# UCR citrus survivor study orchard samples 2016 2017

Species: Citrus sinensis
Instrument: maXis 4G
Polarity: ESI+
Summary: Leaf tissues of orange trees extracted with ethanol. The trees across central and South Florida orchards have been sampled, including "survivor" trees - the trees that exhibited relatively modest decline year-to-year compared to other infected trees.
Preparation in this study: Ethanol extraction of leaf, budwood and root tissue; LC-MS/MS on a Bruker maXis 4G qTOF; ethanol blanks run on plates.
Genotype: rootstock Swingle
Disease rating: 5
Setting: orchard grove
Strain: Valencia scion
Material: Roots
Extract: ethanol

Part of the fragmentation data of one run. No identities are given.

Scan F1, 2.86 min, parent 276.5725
124.9885: 190, 143.0022: 276, 147.0446: 262, 147.1133: 154, 161.0139: 289, 175.0381: 488, 176.0441: 230, 177.0049: 221
189.0070: 199, 195.0213: 285, 203.0220: 638, 207.0665: 999, 221.0336: 163, 222.0532: 267, 222.2754: 158, 234.9509: 619
256.0355: 158, 256.0611: 357, 257.0819: 181, 263.0434: 158, 265.0624: 439, 266.0871: 181

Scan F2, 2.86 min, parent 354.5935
101.0010: 115, 158.9894: 125, 177.0531: 158, 179.0381: 218, 201.0060: 143, 219.0172: 172, 237.0270: 147, 271.0683: 125
272.1102: 125, 286.0498: 286, 300.0926: 115, 301.0730: 999, 302.0744: 218, 303.0841: 258, 324.0838: 179, 324.2760: 115
333.0766: 422, 334.0798: 276, 336.1700: 150, 337.1064: 197, 343.0860: 251, 353.0871: 150

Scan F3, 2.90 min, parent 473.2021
85.0259: 107, 123.0772: 111, 125.0584: 380, 125.0955: 140, 127.0383: 208, 133.1021: 195, 145.0473: 195, 153.0912: 458
159.0319: 212, 165.1314: 127, 191.1411: 132, 207.0457: 99, 207.1360: 999, 208.1395: 164, 209.1533: 376, 225.1459: 306
227.1601: 615, 228.1645: 127, 231.0536: 224, 331.1280: 212, 369.1165: 130, 471.1847: 218

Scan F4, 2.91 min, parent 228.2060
155.0839: 212, 156.1399: 203, 159.0424: 229, 163.0042: 131, 165.1335: 178, 175.0365: 779, 181.9453: 135, 183.0795: 119
183.1483: 999, 185.0608: 169, 185.9651: 152, 187.0368: 190, 187.0555: 144, 187.0758: 207, 188.0398: 135, 211.0726: 127
211.1243: 186, 213.0551: 385, 214.0578: 390, 215.0698: 161, 221.0762: 127, 228.2057: 466

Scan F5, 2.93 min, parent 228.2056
91.0582: 101, 131.0847: 101, 143.0818: 95, 147.0788: 91, 153.0679: 135, 156.1381: 128, 158.0085: 91, 159.0392: 105
168.0904: 91, 183.1471: 999, 184.1531: 155, 185.0551: 108, 186.0643: 91, 187.0393: 263, 187.0605: 111, 191.1387: 95
201.0515: 138, 207.0722: 84, 210.1602: 111, 214.0611: 405, 219.0935: 135, 228.2055: 813

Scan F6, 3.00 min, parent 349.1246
94.0695: 90, 123.0613: 79, 163.0536: 82, 164.0713: 111, 165.0142: 79, 165.0705: 153, 175.0395: 90, 182.0593: 103
182.0808: 253, 187.1651: 87, 207.1200: 113, 245.1187: 155, 259.0388: 84, 317.0632: 214, 321.1618: 105, 331.0531: 332
332.0508: 84, 333.2950: 97, 336.0664: 111, 341.0588: 90, 346.0772: 84, 349.1237: 999

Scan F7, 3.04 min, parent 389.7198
86.0975: 183, 107.0846: 62, 125.0610: 76, 144.0744: 70, 147.0432: 68, 154.9976: 64, 158.0722: 60, 175.0441: 68
214.0588: 59, 215.0266: 64, 231.1065: 59, 233.2019: 68, 237.1334: 64, 251.0360: 62, 251.0646: 62, 253.0517: 64
308.0930: 86, 370.1246: 64, 375.7255: 176, 376.2140: 121, 377.0408: 62, 389.7195: 999

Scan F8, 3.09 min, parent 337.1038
98.0678: 188, 133.0998: 165, 165.0905: 176, 167.0556: 206, 173.0987: 223, 174.1349: 188, 175.1636: 247, 183.1164: 194
205.0915: 194, 243.1201: 159, 266.0877: 235, 274.1049: 176, 289.1234: 282, 291.1461: 194, 292.0511: 188, 294.9246: 194
299.1468: 200, 317.1057: 370, 319.1088: 182, 325.1102: 188, 335.1214: 999, 335.1817: 165

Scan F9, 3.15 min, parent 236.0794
93.0682: 211, 98.9739: 225, 106.0681: 105, 121.1000: 723, 122.1031: 200, 124.9915: 229, 131.0875: 102, 137.0963: 142
142.9999: 447, 149.0964: 726, 151.1130: 134, 158.9951: 145, 161.0085: 400, 184.0563: 105, 185.0124: 120, 191.0466: 145
193.0610: 120, 203.0229: 999, 219.0551: 134, 221.0330: 814, 222.0235: 138, 227.0688: 145

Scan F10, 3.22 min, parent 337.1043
91.0524: 64, 93.0691: 77, 149.0930: 62, 166.0842: 51, 178.0487: 155, 181.0603: 51, 192.1028: 57, 201.1199: 57
204.8366: 51, 212.9971: 51, 213.1256: 60, 217.0604: 102, 227.0956: 60, 234.0637: 57, 244.9713: 55, 248.0508: 81
302.9632: 64, 305.0609: 64, 317.0547: 75, 325.0166: 60, 335.1898: 100, 337.1044: 999

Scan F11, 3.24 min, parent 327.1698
133.0343: 83, 145.0281: 79, 161.1267: 70, 167.1016: 66, 175.0317: 103, 183.0138: 66, 196.0911: 64, 201.0497: 72
202.0251: 66, 202.9882: 64, 205.0419: 72, 211.0710: 86, 239.0237: 77, 239.0655: 160, 245.0969: 70, 271.0965: 101
285.0786: 79, 285.1091: 79, 297.1122: 147, 316.1140: 77, 325.2057: 68, 327.1693: 999

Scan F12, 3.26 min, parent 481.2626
122.1007: 113, 127.0347: 284, 137.1339: 156, 145.1008: 106, 147.0373: 120, 161.1342: 302, 179.1428: 144, 197.1459: 246
215.0562: 104, 285.0578: 198, 289.0500: 377, 303.0715: 110, 318.0955: 999, 319.1043: 216, 323.1860: 507, 341.1933: 514
359.2049: 322, 377.2186: 122, 378.2204: 147, 435.1983: 126, 464.1987: 131, 479.1983: 271

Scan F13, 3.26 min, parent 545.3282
99.0434: 28, 105.0300: 30, 163.0363: 21, 177.0550: 54, 191.0980: 27, 207.0612: 32, 217.1607: 30, 301.0714: 266
325.0290: 21, 327.2924: 36, 355.1147: 23, 365.2615: 49, 366.2662: 20, 367.2804: 23, 460.3220: 24, 497.1531: 27
510.0096: 20, 519.0057: 25, 540.2650: 20, 543.1572: 23, 543.3181: 123, 545.3292: 999

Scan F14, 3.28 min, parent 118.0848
78.9834: 63, 118.0856: 999

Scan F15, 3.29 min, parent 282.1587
110.9746: 105, 112.9850: 109, 156.0789: 105, 172.0843: 97, 178.0822: 105, 186.1163: 109, 192.1230: 112, 192.2172: 165
195.1322: 191, 202.0304: 105, 204.1310: 172, 207.0155: 165, 210.1355: 109, 219.0990: 161, 229.0726: 146, 237.0205: 127
259.1367: 120, 265.1337: 105, 267.1559: 116, 272.1459: 109, 273.1536: 112, 282.1578: 999

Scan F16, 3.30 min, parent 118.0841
115.5025: 117, 118.0858: 999

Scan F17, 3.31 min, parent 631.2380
143.0666: 54, 163.0412: 50, 175.0379: 82, 207.0633: 179, 208.0731: 61, 209.0770: 47, 210.0846: 49, 245.1104: 82
288.1117: 42, 289.0624: 61, 313.0614: 64, 351.1109: 62, 363.2519: 48, 391.1116: 43, 409.1114: 688, 477.1821: 50
585.3240: 47, 605.0803: 50, 628.2234: 52, 629.2172: 305, 629.3114: 127, 631.2382: 999

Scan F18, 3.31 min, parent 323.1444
85.0633: 76, 95.0867: 76, 107.0764: 101, 131.0481: 84, 162.0604: 90, 163.0554: 84, 164.0447: 98, 175.0392: 193
191.0217: 114, 191.0632: 82, 191.1772: 142, 207.0598: 324, 227.9932: 79, 230.0129: 93, 262.0988: 84, 266.0735: 131
271.1208: 226, 287.1641: 79, 293.0479: 82, 298.1073: 82, 307.0898: 106, 323.1447: 999

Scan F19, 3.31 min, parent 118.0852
97.0060: 72, 118.0851: 999

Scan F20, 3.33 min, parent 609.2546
119.0489: 39, 147.0435: 79, 175.0383: 197, 207.0639: 999, 208.0681: 101, 301.0692: 106, 302.0816: 36, 303.0840: 82
351.1071: 41, 369.1144: 151, 370.1214: 40, 607.1716: 45

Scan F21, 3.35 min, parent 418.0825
136.9862: 127, 175.0264: 127, 212.0452: 136, 235.0052: 127, 271.0649: 110, 285.0320: 116, 294.1170: 122, 301.0585: 175
319.0712: 133, 332.0499: 190, 339.0430: 127, 347.0751: 999, 348.0846: 144, 364.1064: 153, 366.1309: 235, 367.0651: 241
367.1833: 125, 369.0755: 122, 376.0709: 195, 387.0854: 289, 388.0940: 164, 418.0807: 371

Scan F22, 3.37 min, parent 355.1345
120.0541: 731, 137.0576: 877, 162.0659: 755, 170.0460: 755, 172.0119: 877, 209.0785: 902, 219.0293: 682, 220.0690: 682
223.0788: 682, 237.0747: 829, 238.1608: 731, 259.0779: 829, 264.0700: 999, 273.1427: 682, 283.0974: 902, 289.0877: 780
294.0737: 682, 295.0835: 731, 313.0958: 682, 334.9881: 658, 335.1492: 682, 353.0605: 731

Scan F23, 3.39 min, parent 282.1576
145.0479: 293, 147.0639: 283, 159.0836: 293, 169.0863: 283, 171.0303: 464, 180.0741: 444, 191.1078: 293, 203.1132: 293
203.1324: 303, 209.1167: 343, 211.1045: 313, 243.1387: 283, 255.1375: 363, 257.0952: 383, 265.1135: 363, 272.1235: 535
272.1564: 424, 273.1516: 333, 274.1430: 383, 280.1443: 757, 280.1949: 363, 282.1541: 999

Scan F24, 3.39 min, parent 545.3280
133.0992: 40, 143.0863: 44, 149.1313: 34, 159.1159: 49, 173.1283: 30, 177.0500: 55, 199.1485: 28, 203.0547: 76
205.1220: 95, 217.1570: 47, 229.1425: 33, 233.1159: 46, 235.1673: 32, 245.0059: 29, 253.1831: 33, 286.0451: 53
301.0700: 196, 413.1752: 32, 414.1971: 35, 483.2310: 28, 543.3131: 344, 545.3277: 999

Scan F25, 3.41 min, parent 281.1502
137.1331: 106, 143.0484: 132, 146.0525: 177, 157.0937: 113, 158.9991: 222, 171.0247: 124, 182.1028: 124, 191.0682: 106
191.1104: 102, 194.0853: 143, 194.1219: 132, 199.1191: 102, 203.1291: 113, 211.0254: 124, 219.0073: 98, 222.1311: 128
225.1024: 136, 251.0710: 113, 262.2488: 124, 265.1233: 143, 269.1085: 98, 281.1508: 999

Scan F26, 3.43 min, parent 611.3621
121.1016: 67, 123.1147: 148, 137.1334: 158, 147.1159: 94, 149.1299: 83, 163.1510: 68, 207.0646: 151, 249.0561: 75
289.2537: 88, 291.2683: 260, 292.2662: 71, 303.0869: 71, 307.2619: 247, 309.2787: 288, 325.2675: 80, 327.2892: 999
328.2937: 181, 343.2829: 66, 345.2972: 348, 369.1067: 64, 557.3377: 70, 575.3481: 109

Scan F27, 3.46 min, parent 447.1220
83.0475: 286, 121.0987: 92, 177.0485: 100, 184.1094: 97, 197.1296: 123, 200.0708: 97, 225.0536: 137, 249.0633: 92
273.0681: 103, 284.0599: 126, 293.0633: 155, 303.0692: 100, 314.1288: 92, 334.0779: 97, 344.0925: 94, 374.0913: 155
383.6664: 169, 388.1458: 97, 395.0617: 441, 429.2449: 97, 444.7081: 92, 447.1233: 999

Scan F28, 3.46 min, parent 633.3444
121.1001: 31, 135.1192: 35, 149.0945: 39, 175.1451: 38, 207.0646: 63, 289.0509: 151, 331.0747: 81, 365.2556: 66
366.2578: 36, 367.2876: 38, 380.1683: 81, 383.2805: 64, 384.1544: 36, 385.2944: 67, 545.3132: 72, 587.3345: 74
589.3616: 63, 590.3627: 45, 613.3135: 32, 630.2964: 69, 631.3292: 999, 633.3411: 520

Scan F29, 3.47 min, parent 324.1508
85.0258: 176, 127.1182: 176, 129.1124: 163, 167.0929: 207, 191.0197: 158, 199.1066: 158, 202.9845: 273, 213.1193: 220
233.7465: 167, 281.0669: 167, 281.1086: 176, 293.2289: 198, 297.2759: 202, 300.1384: 779, 301.1471: 383, 305.1288: 343
306.0874: 176, 306.1378: 471, 315.1398: 999, 316.1476: 251, 317.6664: 167, 324.1471: 387

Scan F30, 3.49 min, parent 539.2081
143.0693: 28, 145.1013: 31, 167.0327: 21, 173.0961: 23, 177.0539: 25, 188.1149: 21, 265.0747: 27, 307.0844: 21
333.1276: 19, 349.0913: 30, 363.1367: 22, 367.1024: 24, 393.1517: 22, 414.1884: 24, 435.1597: 93, 453.1734: 634
454.1750: 123, 536.1964: 36, 536.7108: 19, 537.1958: 36, 537.2150: 48, 539.2094: 999

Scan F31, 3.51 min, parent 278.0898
81.0692: 140, 98.9729: 184, 105.0690: 118, 121.0668: 147, 133.0644: 186, 142.9992: 184, 147.0803: 121, 158.9974: 192
161.1318: 132, 163.0537: 132, 173.0928: 165, 187.1097: 205, 189.1253: 154, 203.0201: 295, 205.0637: 219, 217.0566: 121
226.0656: 433, 228.0664: 143, 235.0709: 999, 263.0443: 122, 269.0877: 222, 278.0920: 295

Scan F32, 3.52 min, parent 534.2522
121.0644: 240, 125.0583: 433, 143.0684: 661, 144.0749: 197, 145.0986: 322, 151.0735: 217, 159.0789: 211, 169.0983: 215
173.0952: 555, 187.1121: 449, 191.1040: 324, 205.1208: 548, 215.1025: 840, 233.1159: 834, 251.1252: 956, 252.1290: 174
367.1018: 170, 377.1509: 208, 395.1693: 260, 413.1765: 999, 414.1758: 172, 453.1767: 856

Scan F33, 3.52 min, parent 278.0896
81.0326: 110, 124.9959: 88, 133.0639: 146, 147.0784: 116, 181.0397: 180, 183.0584: 131, 189.1217: 309, 203.0168: 148
204.0248: 126, 206.0656: 138, 221.0289: 87, 226.0683: 535, 228.0747: 133, 235.0723: 999, 244.0658: 139, 245.0338: 97
255.0347: 87, 256.0989: 202, 259.0880: 105, 263.0460: 114, 269.0832: 309, 278.0876: 144

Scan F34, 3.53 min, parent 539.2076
127.0383: 61, 129.0560: 35, 137.0556: 46, 173.0898: 36, 179.1050: 33, 227.0717: 34, 233.0829: 47, 305.2499: 33
311.1492: 41, 393.1533: 44, 407.1250: 34, 435.1687: 71, 450.2135: 34, 453.1728: 537, 454.1706: 110, 455.1828: 39
489.1482: 41, 498.4945: 47, 536.1765: 123, 537.1870: 63, 537.2468: 52, 539.2081: 999

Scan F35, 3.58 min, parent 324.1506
81.0680: 160, 95.0832: 238, 121.1025: 145, 153.0245: 129, 177.0050: 197, 177.0579: 137, 191.0220: 191, 195.0132: 148
199.1169: 124, 219.0180: 197, 220.9941: 137, 231.0904: 127, 237.0269: 132, 244.9893: 148, 263.0090: 124, 292.1444: 197
293.1581: 135, 300.1364: 308, 306.1416: 171, 307.2585: 150, 315.1460: 999, 316.1533: 199

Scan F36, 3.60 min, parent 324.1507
109.1016: 197, 112.9910: 235, 116.9851: 162, 123.1132: 220, 127.0354: 201, 137.1286: 262, 158.9916: 255, 173.0540: 228
184.9723: 162, 195.0150: 297, 208.1224: 193, 283.1326: 224, 287.1170: 235, 293.1519: 170, 300.1379: 999, 303.1375: 243
305.2428: 231, 306.1335: 251, 309.1497: 177, 314.1334: 432, 315.1472: 582, 324.1523: 208

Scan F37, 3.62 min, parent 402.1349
97.0298: 131, 145.0980: 133, 161.0101: 144, 181.0444: 251, 190.0477: 141, 203.0228: 210, 205.0622: 232, 206.0630: 163
221.0307: 152, 226.0673: 463, 235.0695: 463, 263.0426: 141, 269.0858: 900, 270.0860: 197, 278.0874: 238, 287.0954: 386
289.0814: 148, 298.0885: 628, 307.0947: 315, 323.0689: 161, 350.1111: 999, 353.1554: 189

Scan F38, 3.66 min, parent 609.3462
123.1156: 470, 139.1101: 230, 168.1057: 196, 203.1758: 226, 207.0635: 416, 249.0622: 193, 255.1411: 196, 271.2391: 316
289.2551: 370, 301.0708: 290, 303.0885: 240, 305.2485: 373, 307.2599: 999, 308.2665: 193, 323.2589: 593, 324.2630: 206
325.2743: 599, 343.2851: 270, 344.2933: 203, 361.0936: 266, 555.3222: 353, 607.2905: 216

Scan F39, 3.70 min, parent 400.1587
97.0280: 43, 127.0436: 67, 134.0589: 999, 148.0777: 67, 152.0656: 123, 153.0433: 36, 171.0595: 43, 173.0909: 34
185.0154: 33, 189.1337: 37, 235.0661: 35, 256.1606: 34, 276.9457: 38, 296.1127: 174, 358.1767: 51, 358.8781: 36
362.4166: 40, 367.1513: 34, 379.0772: 47, 380.6913: 34, 385.6535: 35, 400.1617: 314

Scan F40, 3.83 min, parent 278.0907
105.0679: 206, 119.0833: 165, 131.0833: 101, 133.0644: 148, 145.0983: 90, 147.0042: 88, 161.0119: 185, 177.0076: 170
179.0166: 120, 189.1262: 138, 217.0605: 99, 221.0361: 114, 226.0685: 264, 226.0942: 92, 235.0724: 999, 235.9493: 101
236.0739: 131, 244.0796: 292, 259.0552: 92, 269.0901: 464, 270.0833: 153, 278.0930: 163

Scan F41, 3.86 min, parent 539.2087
161.1306: 113, 165.0930: 154, 177.0536: 107, 217.0787: 136, 244.0669: 107, 267.0641: 107, 274.0801: 116, 275.2017: 322
281.0788: 157, 288.0858: 186, 293.2060: 340, 297.1611: 119, 322.2544: 110, 327.0869: 154, 391.1688: 110, 435.1608: 131
453.1764: 999, 454.1764: 444, 460.6666: 110, 507.4952: 113, 536.7401: 116, 539.2142: 984

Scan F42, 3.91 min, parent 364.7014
82.0720: 58, 86.0945: 999, 111.0744: 58, 126.0541: 74, 136.0724: 279, 138.1234: 58, 165.0889: 76, 167.0702: 69
223.1134: 71, 225.1143: 58, 244.9940: 60, 251.0884: 54, 275.2135: 62, 282.1442: 156, 285.0974: 89, 305.0562: 60
323.1711: 150, 331.1779: 87, 332.1743: 92, 339.1666: 105, 349.2081: 58, 354.1833: 85

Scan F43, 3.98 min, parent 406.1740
127.0413: 201, 165.0907: 999, 173.0941: 141, 177.0051: 173, 206.0891: 145, 215.0735: 222, 217.0692: 145, 231.0590: 222
251.1476: 362, 260.1534: 242, 273.1440: 637, 335.1874: 334, 343.1741: 197, 353.1992: 197, 355.1317: 165, 356.1299: 149
376.1386: 169, 388.1646: 524, 397.1674: 548, 403.4393: 157, 404.2323: 153, 406.1768: 624

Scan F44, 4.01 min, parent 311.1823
83.0109: 107, 121.0975: 103, 123.0413: 107, 129.0688: 92, 173.1348: 76, 175.0388: 147, 175.1087: 235, 199.9749: 107
220.9950: 92, 229.0846: 100, 229.1279: 80, 238.1389: 111, 243.9155: 92, 247.0997: 84, 251.0644: 92, 256.8955: 151
260.9085: 143, 273.0850: 127, 290.1149: 434, 299.3389: 84, 309.1669: 131, 311.1810: 999

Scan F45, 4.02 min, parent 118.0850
107.9441: 67, 118.0845: 999

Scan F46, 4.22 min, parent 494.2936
97.0289: 134, 121.1034: 118, 153.0368: 111, 175.0697: 111, 180.0860: 138, 191.0926: 150, 199.0247: 107, 213.0766: 118
219.1413: 118, 231.1552: 162, 266.9725: 115, 267.1077: 134, 281.1038: 146, 332.1575: 126, 339.1802: 118, 355.7068: 115
390.0402: 134, 426.0996: 118, 431.2292: 245, 433.9946: 111, 435.8485: 111, 494.2934: 999

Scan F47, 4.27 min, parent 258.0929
84.9601: 234, 85.0298: 376, 126.0994: 276, 127.0363: 255, 147.1129: 241, 167.1411: 333, 178.0298: 397, 184.0761: 262
189.0429: 262, 189.0579: 305, 201.0037: 262, 202.0270: 638, 215.0717: 999, 217.0454: 276, 219.0560: 283, 224.0811: 836
229.0467: 914, 234.9441: 262, 243.0945: 234, 252.9338: 276, 252.9563: 609, 258.0961: 836

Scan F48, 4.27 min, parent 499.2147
147.0757: 98, 162.0191: 31, 173.1094: 35, 187.0816: 33, 219.1747: 93, 231.1366: 119, 253.1285: 31, 285.0623: 36
298.0709: 36, 313.1201: 55, 395.1668: 145, 396.1685: 56, 397.1455: 61, 412.6660: 32, 413.1791: 999, 414.1781: 117
415.1876: 48, 426.1917: 32, 431.4756: 42, 454.2350: 42, 497.1648: 36, 499.2131: 944

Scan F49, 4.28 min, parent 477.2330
81.0353: 92, 99.0777: 108, 123.1136: 154, 127.0383: 227, 137.1311: 138, 147.1151: 468, 165.1264: 566, 183.1336: 165
193.1218: 122, 211.1317: 208, 214.0678: 108, 229.1416: 999, 230.1475: 162, 237.1469: 97, 337.1682: 100, 338.1691: 138
355.1755: 804, 373.1200: 144, 373.1817: 625, 374.1868: 133, 415.1858: 106, 474.2285: 154

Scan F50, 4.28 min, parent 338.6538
85.0627: 59, 109.0680: 76, 124.9909: 76, 158.9950: 65, 191.0644: 55, 194.0687: 55, 202.1611: 72, 210.1084: 83
219.0132: 59, 219.1765: 61, 223.1477: 57, 229.1328: 81, 235.1684: 65, 243.1010: 79, 249.0977: 70, 255.1037: 55
258.1252: 129, 285.0727: 65, 295.1163: 72, 300.8961: 76, 317.1187: 72, 337.1039: 999

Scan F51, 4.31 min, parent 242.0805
81.0721: 89, 93.0665: 99, 145.0647: 75, 175.0377: 130, 177.0101: 72, 177.0615: 65, 177.1350: 89, 181.0159: 79
181.1590: 75, 182.9884: 106, 185.0209: 198, 189.0178: 72, 189.0529: 110, 198.9905: 120, 200.0731: 130, 200.9772: 68
215.0690: 113, 219.0182: 72, 226.1443: 72, 226.1831: 103, 227.0665: 75, 242.0824: 999

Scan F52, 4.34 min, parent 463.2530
81.0695: 47, 95.0850: 71, 105.0694: 51, 119.0835: 71, 127.0368: 107, 137.1320: 46, 151.0757: 46, 161.1309: 190
162.1325: 36, 179.1412: 165, 197.1525: 101, 198.1553: 38, 209.1546: 42, 277.1816: 46, 287.1656: 67, 305.1715: 203
306.1758: 46, 323.1836: 644, 324.1874: 59, 341.1941: 999, 342.1979: 176, 359.2050: 189

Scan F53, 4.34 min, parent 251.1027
81.0667: 126, 85.0635: 75, 99.0785: 104, 103.0380: 79, 116.9866: 168, 119.0829: 158, 143.0019: 92, 161.0105: 151
169.0712: 126, 177.0038: 132, 178.0748: 92, 189.1333: 85, 193.0774: 179, 199.0798: 590, 200.0851: 132, 201.0037: 83
202.0823: 79, 207.0227: 109, 208.0836: 999, 217.0880: 211, 242.1039: 83, 251.1055: 194

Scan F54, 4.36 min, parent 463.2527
95.0844: 47, 119.0846: 47, 127.0383: 68, 133.1022: 33, 151.0743: 77, 161.1310: 134, 179.1419: 133, 197.1537: 102
209.1497: 34, 215.1595: 41, 237.1471: 57, 239.1629: 31, 263.1652: 35, 287.1634: 57, 305.1735: 247, 323.1835: 527
324.1873: 114, 341.1945: 999, 342.1989: 217, 359.2044: 166

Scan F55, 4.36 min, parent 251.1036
81.0689: 71, 98.9717: 236, 124.9883: 92, 133.1035: 77, 135.1161: 76, 158.9969: 77, 161.1293: 73, 169.0697: 79
177.0090: 68, 178.0741: 186, 179.0211: 76, 181.0810: 64, 187.0810: 117, 199.0799: 367, 202.0812: 96, 208.0856: 999
208.1858: 68, 217.0858: 129, 221.0233: 76, 239.0401: 68, 242.0938: 91, 251.1012: 205

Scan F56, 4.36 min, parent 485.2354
251.0683: 20, 285.1341: 40, 313.1317: 55, 339.1749: 46, 381.1907: 77, 382.1828: 29, 399.1982: 670, 400.1988: 88
482.7327: 22, 485.2350: 999

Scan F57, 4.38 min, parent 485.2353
153.0840: 54, 179.0305: 39, 179.1415: 55, 180.1485: 75, 193.0789: 76, 221.1911: 44, 305.0649: 61, 308.8436: 40
311.7615: 46, 344.1415: 46, 347.1719: 71, 357.1543: 41, 381.1875: 50, 399.1956: 550, 400.2015: 111, 404.1769: 48
405.1956: 46, 410.8434: 43, 435.0153: 63, 473.1562: 45, 482.7399: 41, 485.2347: 999

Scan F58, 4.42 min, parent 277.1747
161.0242: 85, 163.1421: 58, 172.0077: 67, 198.9284: 61, 206.0602: 91, 216.9722: 61, 217.0193: 64, 229.9938: 99
231.0064: 96, 231.9273: 64, 234.0866: 67, 234.9108: 73, 234.9487: 383, 235.9568: 76, 245.0558: 88, 252.9600: 400
253.9649: 178, 257.9636: 111, 259.0963: 158, 262.0659: 82, 275.1645: 111, 277.1780: 999

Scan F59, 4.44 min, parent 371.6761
181.0590: 24, 203.0746: 22, 257.1114: 43, 271.0636: 35, 286.0851: 62, 298.1552: 43, 307.1552: 28, 314.0748: 33
325.1164: 25, 327.1604: 26, 328.1611: 22, 335.6674: 50, 336.1695: 36, 340.6575: 47, 342.0704: 26, 349.1753: 31
349.6617: 158, 350.1651: 80, 357.6816: 25, 360.0745: 34, 363.1546: 25, 371.6752: 999

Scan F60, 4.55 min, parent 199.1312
84.9587: 114, 95.0430: 143, 111.0417: 617, 113.0451: 177, 121.0666: 108, 125.0588: 320, 135.1200: 183, 139.9621: 126
156.9711: 143, 158.9542: 166, 174.9700: 999, 175.0436: 154, 176.9797: 896, 180.9481: 131, 181.0432: 126, 181.1189: 879
181.1592: 177, 182.1250: 160, 183.1465: 108, 192.9768: 308, 194.0252: 114, 194.0523: 137

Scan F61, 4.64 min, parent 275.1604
107.0662: 73, 133.1061: 76, 134.9997: 53, 161.0577: 70, 180.9276: 55, 188.9716: 64, 205.0588: 82, 208.9548: 102
215.0749: 55, 216.9367: 93, 221.1468: 88, 229.9486: 64, 229.9930: 102, 234.9434: 172, 251.1095: 114, 252.8886: 82
253.0964: 91, 254.0868: 79, 257.9696: 102, 271.0247: 85, 273.1464: 82, 275.1615: 999

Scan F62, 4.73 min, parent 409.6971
130.0648: 121, 131.0661: 30, 131.0876: 21, 148.0586: 21, 163.0740: 22, 168.0932: 24, 170.0582: 30, 201.0130: 20
241.0940: 20, 253.1213: 29, 293.1238: 25, 300.0863: 19, 322.0482: 19, 328.9328: 19, 331.6790: 44, 344.8231: 23
345.1685: 44, 345.6750: 23, 365.1487: 20, 373.0034: 27, 388.0713: 19, 409.6976: 999

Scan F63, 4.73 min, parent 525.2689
81.0692: 41, 83.0846: 53, 111.0802: 33, 121.1070: 49, 125.0590: 38, 133.0996: 116, 137.0961: 147, 139.1126: 39
175.1485: 42, 201.1563: 50, 203.1425: 56, 217.1630: 42, 229.0944: 36, 259.2045: 237, 265.0792: 36, 277.2161: 999
278.2190: 113, 409.6956: 41, 410.2106: 32, 412.3828: 33, 470.7727: 36, 489.2402: 39
